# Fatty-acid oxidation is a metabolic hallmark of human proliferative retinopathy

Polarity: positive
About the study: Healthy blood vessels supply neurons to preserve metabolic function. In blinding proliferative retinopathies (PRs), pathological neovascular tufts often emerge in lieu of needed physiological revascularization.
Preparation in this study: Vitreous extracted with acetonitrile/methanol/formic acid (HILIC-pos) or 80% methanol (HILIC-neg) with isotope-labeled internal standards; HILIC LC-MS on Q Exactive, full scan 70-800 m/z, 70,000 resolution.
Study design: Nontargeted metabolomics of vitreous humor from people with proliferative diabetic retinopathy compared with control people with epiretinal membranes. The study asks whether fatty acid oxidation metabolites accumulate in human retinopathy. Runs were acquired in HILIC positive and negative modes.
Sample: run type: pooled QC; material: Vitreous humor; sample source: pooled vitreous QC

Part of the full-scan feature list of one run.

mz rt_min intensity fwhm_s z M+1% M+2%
198.186 3.21 2.5e6 106 - - -
113.035 3.22 1.6e7 4 - - -
220.118 3.22 1.4e7 10 1 9 1
113.035 3.27 1.5e7 6 - - -
181.072 3.37 6.9e6 13 - - -
115.050 3.49 2.5e6 4 - - -
115.050 3.56 3.8e6 4 - - -
247.093 3.57 1.9e6 7 - - -
151.006 3.60 2.7e6 20 - - -
115.050 3.65 5.3e6 6 1 4 -
247.093 3.66 2.4e6 12 - - -
115.050 3.67 5.1e6 3 1 4 1
616.179 3.70 3.4e6 13 1 36 6
151.097 3.98 2.3e6 12 1 6 -
211.190 4.08 2.5e6 10 1 9 -
219.088 4.12 6.4e6 10 1 10 -
155.045 4.12 5.3e6 5 - - -
158.027 4.12 3.0e6 20 - - -
155.045 4.15 5.2e6 4 - - -
210.059 4.15 1.7e6 14 - - -
169.036 4.18 7.7e6 2 - - -
169.036 4.22 3.1e7 3 - - -
155.045 4.22 5.7e6 2 1 6 -
245.077 4.23 2.1e7 14 1 11 -
209.056 4.24 1.6e7 14 - - -
179.045 4.24 4.2e6 14 - - -
158.027 4.31 4.7e6 11 - - -
169.036 4.32 4.8e7 9 1 6 1
154.061 4.32 2.5e6 10 1 6 -
140.107 4.34 3.1e6 38 - - -
153.066 4.35 6.4e6 2 - - -
153.066 4.40 1.6e7 5 1 8 -
366.068 4.40 2.1e6 2 1 13 -
415.213 4.40 1.8e6 2 1 23 -
158.027 4.42 5.9e6 10 - - -
140.107 4.42 3.3e6 7 - - -
130.159 4.44 5.2e6 6 - - -
100.076 4.45 5.0e6 5 1 6 -
134.045 4.45 2.9e6 2 - - -
176.056 4.49 3.3e6 3 - - -
134.045 4.51 5.3e6 5 1 4 -
158.045 4.51 3.2e6 5 1 6 -
130.159 4.54 1.2e7 4 - - -
130.050 4.56 3.4e6 7 - - -
85.029 4.56 2.5e6 14 - - -
130.050 4.61 7.4e6 3 - - -
158.027 4.61 6.0e6 5 - - -
171.150 4.61 1.8e6 7 - - -
140.107 4.63 4.3e6 4 1 8 -
85.029 4.63 3.2e6 5 1 4 -
285.160 4.63 1.9e6 5 1 15 -
130.050 4.64 8.3e6 6 - - -
127.039 4.64 1.8e6 7 - - -
74.097 4.66 2.4e6 10 - - -
130.159 4.66 2.0e7 8 1 9 -
126.022 4.67 1.1e7 2 - - -
168.033 4.67 3.5e6 2 - - -
198.044 4.67 2.9e6 2 - - -
110.020 4.68 4.7e6 2 - - -
98.512 4.68 3.3e6 2 - - -
265.119 4.69 4.0e7 8 1 14 1
248.092 4.69 2.4e6 7 1 14 -
158.027 4.70 7.5e6 4 - - -
182.986 4.72 4.3e6 7 1 5 -
141.959 4.72 2.9e6 7 1 2 4
214.090 4.73 3.6e7 107 1 11 1
158.027 4.75 8.1e6 7 1 6 4
172.957 4.77 6.3e6 5 1 4 34
131.930 4.78 2.2e6 5 - - -
171.150 4.80 2.4e6 39 - - -
198.098 4.82 2.6e6 9 1 7 -
180.087 4.82 1.8e6 9 1 7 3
144.066 4.83 2.6e6 10 1 7 -
141.001 4.84 2.4e6 30 - - -
203.053 4.86 1.5e7 12 1 6 -
158.027 4.86 7.9e6 3 - - -
118.065 4.86 2.3e6 97 - - -
151.062 4.86 2.1e6 7 1 6 -
137.046 4.86 1.6e7 3 - - -
83.061 4.87 1.7e6 5 - - -
137.046 4.88 2.8e7 5 1 6 -
158.027 4.89 7.5e6 3 - - -
137.046 4.90 2.8e7 2 1 5 6
172.957 4.90 2.6e6 5 - - -
271.093 4.92 7.6e6 6 1 10 1
263.074 4.92 4.9e6 13 1 8 1
159.028 4.92 2.9e6 5 1 6 -
141.001 4.92 2.3e6 5 - - -
141.959 4.93 2.7e6 3 - - -
144.982 4.93 3.2e6 21 - - -
158.027 4.94 7.9e6 9 - - -
141.001 4.94 2.4e6 3 - - -
195.115 4.99 2.9e6 8 1 9 -
144.982 5.00 2.7e6 4 - - -
198.186 5.01 2.5e6 11 - - -
153.066 5.06 3.6e6 2 - - -
268.105 5.08 2.2e6 6 1 9 -
153.066 5.10 1.3e7 3 1 7 1
141.001 5.10 2.1e6 2 - - -
154.050 5.10 1.8e6 5 1 6 -
130.159 5.11 3.7e6 12 - - -
136.040 5.11 1.9e6 5 1 7 -
153.066 5.13 1.0e7 2 - - -
158.027 5.14 7.0e6 6 1 7 -
141.001 5.15 2.1e6 6 - - -
130.159 5.16 3.6e6 14 - - -
144.982 5.18 3.0e6 11 - - -
141.959 5.20 3.1e6 3 - - -
158.027 5.24 6.5e6 4 - - -
144.982 5.26 2.9e6 3 - - -
141.959 5.28 4.9e6 3 - - -
141.001 5.28 2.0e6 6 - - -
144.982 5.29 2.9e6 8 - - -
141.959 5.30 4.9e6 5 - - -
198.186 5.32 2.5e6 21 - - -
141.001 5.38 1.8e6 2 - - -
158.027 5.39 6.7e6 9 - - -
141.959 5.39 4.1e6 6 - - -
227.176 5.41 1.5e8 5 1 13 1
249.158 5.41 2.7e6 4 1 13 -
209.165 5.41 2.6e6 4 1 12 -
205.069 5.42 1.5e7 11 1 6 1
144.982 5.44 2.5e6 10 - - -
198.186 5.44 2.3e6 2 - - -
141.001 5.45 1.8e6 14 - - -
152.071 5.48 9.6e6 3 - - -
198.186 5.48 2.5e6 9 - - -
244.080 5.48 3.0e6 10 1 7 1
141.959 5.49 3.1e6 2 - - -
158.027 5.50 5.7e6 6 - - -
152.071 5.54 1.6e7 4 1 8 -
335.096 5.54 2.7e6 9 1 13 -
328.103 5.55 4.6e6 11 - - -
345.130 5.55 2.9e6 11 1 14 2
350.085 5.55 7.2e6 9 1 15 1
152.071 5.56 1.6e7 2 1 9 -
373.161 5.56 1.1e7 13 1 17 2
158.027 5.61 5.3e6 7 - - -
198.186 5.62 2.4e6 21 - - -
130.159 5.63 2.8e6 5 - - -
141.959 5.67 6.3e6 3 - - -
172.957 5.67 2.8e6 5 1 4 36
140.107 5.69 2.1e6 13 1 8 -
182.986 5.70 1.0e7 47 - - -
144.982 5.70 2.6e6 9 - - -
453.168 5.78 2.6e6 7 1 21 3
185.129 5.79 1.2e7 5 1 10 -
473.175 5.79 4.1e6 7 1 21 3
130.159 5.82 3.5e6 3 - - -
144.982 5.82 2.6e6 9 - - -
141.959 5.82 5.8e6 6 - - -
171.150 5.82 2.1e6 46 - - -
166.073 5.86 3.7e6 4 1 6 -
98.512 5.89 2.3e6 22 - - -
158.027 5.90 4.3e6 3 - - -
130.159 5.91 9.4e6 2 - - -
112.051 5.91 1.9e6 2 - - -
365.106 5.93 1.9e6 6 1 14 2
112.051 5.94 4.3e6 3 1 4 -
264.233 5.94 2.1e6 4 1 16 -
219.175 5.94 1.8e6 4 1 15 -
182.986 5.98 1.3e7 8 1 5 -
130.159 5.98 1.1e7 5 - - -
172.957 5.98 3.3e6 2 1 3 31
138.996 5.98 1.8e6 8 1 5 17
214.253 5.99 8.9e6 4 1 14 1
130.061 5.99 1.9e6 2 1 5 -
130.159 6.01 1.1e7 3 - - -
158.027 6.01 4.4e6 4 - - -
130.061 6.01 2.9e6 3 1 3 -
277.090 6.01 2.0e6 7 1 12 2
141.959 6.03 9.2e6 11 - - -
126.022 6.04 2.6e6 2 - - -
126.022 6.06 1.0e7 2 - - -
130.159 6.07 1.8e7 3 - - -
158.027 6.07 3.9e6 3 - - -
289.228 6.09 3.0e6 3 1 18 2
126.022 6.09 1.5e7 4 1 2 4
353.223 6.09 2.8e6 4 1 22 3
131.163 6.10 4.0e6 4 - - -
198.186 6.10 2.4e6 10 - - -
203.140 6.12 3.8e6 4 1 8 1
131.162 6.13 9.0e6 4 1 3 -
365.106 6.13 3.5e6 6 1 11 2
228.269 6.14 3.8e6 3 1 15 -
130.159 6.15 9.5e7 3 1 0 -
144.982 6.16 1.1e7 3 - - -
203.053 6.17 4.8e6 6 1 6 1
158.027 6.17 3.8e6 5 - - -
146.981 6.18 5.5e6 9 - - -
74.097 6.18 2.4e6 40 - - -
144.982 6.21 2.0e7 3 1 4 44
141.959 6.21 4.3e6 6 - - -
198.186 6.23 2.3e6 13 - - -
141.959 6.24 4.1e6 7 - - -
144.982 6.25 1.5e7 5 - - -
268.191 6.26 3.1e6 3 1 16 1
74.097 6.26 2.9e6 9 - - -
158.027 6.29 3.4e6 5 - - -
273.127 6.30 2.6e6 4 1 11 4
235.181 6.32 1.3e8 4 1 15 1
158.027 6.33 3.4e6 6 - - -
141.959 6.34 3.8e6 5 - - -
144.982 6.36 4.3e6 12 - - -
304.155 6.41 2.1e6 25 - - -
74.097 6.44 2.9e6 3 - - -
292.191 6.44 2.8e6 4 1 16 1
365.106 6.46 3.1e6 7 1 13 2
124.087 6.47 2.1e6 30 - - -
198.186 6.48 2.3e6 12 - - -
453.345 6.51 1.3e7 4 1 26 3
158.027 6.51 2.7e6 2 - - -
114.066 6.53 5.2e7 2 - - -
141.959 6.53 6.0e6 6 - - -
171.150 6.53 2.6e6 25 - - -
124.087 6.53 2.1e6 4 - - -
268.155 6.54 3.1e6 2 - - -
114.066 6.56 4.0e8 2 1 3 -
115.063 6.56 5.3e6 2 - - -
114.066 6.57 5.4e8 2 1 0 -
268.155 6.57 4.9e6 4 1 14 -
227.126 6.57 1.8e7 4 1 9 -
249.108 6.57 1.0e7 4 1 8 -
289.048 6.57 3.0e6 6 1 8 45
114.066 6.58 6.1e8 3 1 0 -
136.048 6.58 5.2e7 5 1 5 -
115.069 6.58 2.8e7 4 1 1 -
86.071 6.58 2.0e6 4 - - -
188.071 6.61 6.8e6 4 1 10 -
74.097 6.62 4.2e6 13 - - -
205.098 6.62 4.2e6 4 1 12 -
101.071 6.64 2.0e6 20 - - -
74.097 6.66 4.1e6 3 - - -
101.071 6.66 1.8e6 4 - - -
141.959 6.67 2.8e6 14 - - -
214.090 6.71 1.0e7 3 - - -
760.587 6.71 3.1e6 4 1 45 12
74.097 6.72 4.9e6 6 - - -
144.982 6.72 2.7e6 13 1 4 44
117.066 6.75 1.7e6 4 1 3 -
214.090 6.76 1.0e7 3 - - -
166.087 6.79 2.1e6 2 - - -
214.090 6.80 1.1e7 34 - - -
74.097 6.80 5.2e6 3 - - -
158.027 6.80 2.2e6 9 - - -
182.986 6.84 2.6e6 31 - - -
210.051 6.85 2.6e6 4 1 9 -
218.101 6.85 2.0e6 3 1 8 -
167.090 6.85 1.7e6 4 1 4 -
174.137 6.85 1.7e7 4 1 10 -
120.081 6.85 1.2e7 4 1 9 -
128.131 6.85 7.5e6 4 1 8 -
74.097 6.86 4.8e6 3 - - -
158.027 6.86 1.9e6 2 - - -
74.097 6.90 5.5e6 3 - - -
182.082 6.91 5.0e6 4 1 9 1
226.046 6.91 2.1e6 4 1 9 -
165.055 6.91 2.0e6 4 1 8 -
74.097 6.92 5.8e6 2 - - -
74.097 6.95 5.8e6 3 - - -
101.071 6.95 2.0e6 10 - - -
158.027 7.00 2.0e6 7 - - -
74.097 7.01 6.0e6 6 - - -
132.102 7.05 2.0e6 2 - - -
86.097 7.05 1.8e6 2 - - -
86.097 7.08 6.9e6 2 1 7 -
132.102 7.10 1.7e7 4 1 0 -
86.097 7.10 8.6e6 3 1 5 -
176.066 7.10 3.6e6 4 1 6 -
86.097 7.11 8.6e6 2 1 5 -
150.059 7.15 2.6e6 2 1 6 -
192.160 7.17 9.7e6 4 1 10 -
158.027 7.17 2.0e6 15 - - -
74.097 7.18 1.0e7 10 - - -
172.134 7.19 2.4e6 4 1 8 -
132.102 7.20 7.1e6 3 - - -
74.097 7.21 1.3e7 2 1 0 -
86.097 7.21 4.4e6 2 1 6 -
74.097 7.22 1.6e7 2 1 0 -
86.097 7.22 4.9e6 3 1 5 -
74.097 7.23 1.8e7 3 1 0 -
132.102 7.23 7.3e6 4 - - -
176.066 7.23 1.9e6 5 1 6 -
74.097 7.24 1.9e7 2 1 0 -
74.097 7.26 1.8e7 3 1 5 -
158.964 7.28 2.0e6 2 - - -
226.952 7.32 1.1e8 2 1 0 -
90.977 7.32 3.4e7 2 - - -
90.977 7.33 6.9e7 2 1 1 -
130.109 7.33 3.2e6 2 1 5 -
226.952 7.34 2.9e8 2 1 3 -
294.940 7.34 1.1e7 3 1 5 2
90.977 7.35 8.1e7 2 1 1 -
498.902 7.35 2.4e7 5 1 7 3
634.878 7.35 1.2e7 5 - - -
702.865 7.35 1.0e7 5 1 14 5
158.964 7.36 1.1e8 4 1 2 1
430.915 7.36 5.3e7 6 1 6 2
158.964 7.37 1.1e8 5 1 2 1
362.927 7.37 4.8e7 5 1 5 2
566.890 7.37 1.7e7 5 1 8 -
294.940 7.37 1.1e7 3 1 5 2
770.853 7.37 9.4e6 5 1 12 5
228.956 7.37 3.5e6 5 - - -
269.127 7.39 5.3e6 2 - - -
90.977 7.42 2.4e7 3 - - -
269.127 7.42 1.3e7 3 1 15 1
247.145 7.43 4.7e6 4 1 14 1
74.097 7.43 3.2e6 4 - - -
214.090 7.44 1.0e7 4 - - -
158.027 7.45 2.0e6 3 - - -
88.076 7.46 5.4e6 4 1 5 -
74.097 7.46 3.5e6 4 - - -
165.114 7.47 2.0e6 16 1 8 -
162.050 7.48 3.6e6 2 - - -
118.086 7.48 2.9e6 2 - - -
158.027 7.49 2.3e6 7 - - -
72.081 7.51 1.2e7 2 1 6 -
298.026 7.51 5.5e6 5 1 7 1
162.050 7.52 1.2e7 5 1 5 -
369.099 7.52 2.9e6 4 1 10 -
416.214 7.52 2.4e6 4 1 15 2
72.081 7.53 1.5e7 3 1 4 -
118.086 7.53 1.5e7 2 1 6 -
141.959 7.53 1.7e6 7 - - -
126.137 7.53 8.4e6 3 1 6 1
170.101 7.53 4.1e6 5 1 5 -
377.150 7.53 1.8e6 4 1 10 -
80.131 7.55 6.8e6 3 1 4 -
202.181 7.56 2.2e6 3 1 11 -
198.186 7.56 2.1e6 3 - - -
306.076 7.56 1.9e6 6 1 6 -
141.959 7.58 1.7e6 3 1 2 -
158.027 7.59 2.1e6 3 - - -
182.986 7.62 2.5e6 12 1 5 -
74.097 7.64 3.3e6 6 - - -
122.925 7.65 2.1e6 2 - - -
198.186 7.65 2.1e6 6 - - -
122.925 7.67 1.8e7 2 - - -
122.925 7.70 3.5e7 3 1 1 15
206.886 7.70 1.6e7 4 1 2 22
290.848 7.70 1.1e7 4 1 3 31
274.874 7.70 4.6e6 5 1 3 21
122.925 7.72 2.9e7 2 1 1 18
74.097 7.73 2.5e6 4 - - -
120.066 7.73 2.0e6 6 1 4 -
181.962 7.74 3.5e6 5 1 3 15
195.978 7.75 4.4e6 5 1 4 15
158.027 7.75 2.5e6 10 - - -
120.066 7.75 1.9e6 2 1 5 -
74.097 7.78 2.9e6 4 - - -
320.076 7.80 2.1e6 4 1 10 6
282.120 7.80 2.7e6 4 1 11 -
74.097 7.81 3.0e6 3 - - -
182.986 7.82 2.1e6 7 - - -
165.967 7.84 2.5e6 2 1 5 23
198.186 7.84 2.1e6 12 - - -
90.055 7.85 2.1e6 2 - - -
165.967 7.86 4.0e6 4 1 3 14
158.027 7.86 2.5e6 4 - - -
74.097 7.87 3.5e6 5 - - -
90.055 7.87 2.8e6 3 1 4 -
120.102 7.88 2.2e6 2 1 6 -
120.102 7.91 2.7e6 3 1 5 -
182.986 7.93 3.1e6 14 1 5 9
246.171 7.94 3.8e6 5 1 12 -
74.097 7.94 3.6e6 3 1 5 -
74.097 7.96 3.7e6 14 - - -
158.027 7.99 2.4e6 8 - - -
214.090 8.01 1.3e7 38 - - -
130.050 8.03 2.0e6 2 - - -
130.050 8.07 3.6e7 2 - - -
147.077 8.07 3.2e7 2 1 13 -
169.059 8.07 2.1e7 2 - - -
141.959 8.07 2.2e6 8 1 4 -
185.033 8.08 2.1e7 2 1 5 1
152.032 8.08 8.0e6 2 - - -
134.118 8.08 2.1e6 3 1 7 -
543.118 8.08 1.7e6 7 - - -
207.015 8.08 3.6e6 5 1 6 6
147.077 8.09 8.4e7 3 1 0 1
101.071 8.09 2.2e6 2 1 5 -
130.050 8.10 9.5e7 4 1 0 1
169.059 8.10 6.3e7 3 1 0 1
185.033 8.10 2.3e7 3 1 5 7
152.032 8.10 1.3e7 3 1 5 1
84.045 8.10 5.3e6 4 1 4 -
131.053 8.10 5.0e6 4 1 2 -
170.062 8.10 3.5e6 4 1 2 -
167.022 8.10 2.5e6 4 1 5 7
151.048 8.11 1.7e7 4 1 5 -
191.041 8.11 7.8e6 7 1 5 -
359.092 8.11 2.9e6 7 - - -
151.048 8.14 8.0e6 2 - - -
527.144 8.14 3.7e6 8 - - -
116.071 8.15 2.2e6 2 - - -
116.071 8.18 2.1e7 2 1 0 -
232.155 8.18 6.0e6 4 1 11 1
74.097 8.18 2.7e6 6 - - -
70.065 8.19 3.7e6 3 1 4 -
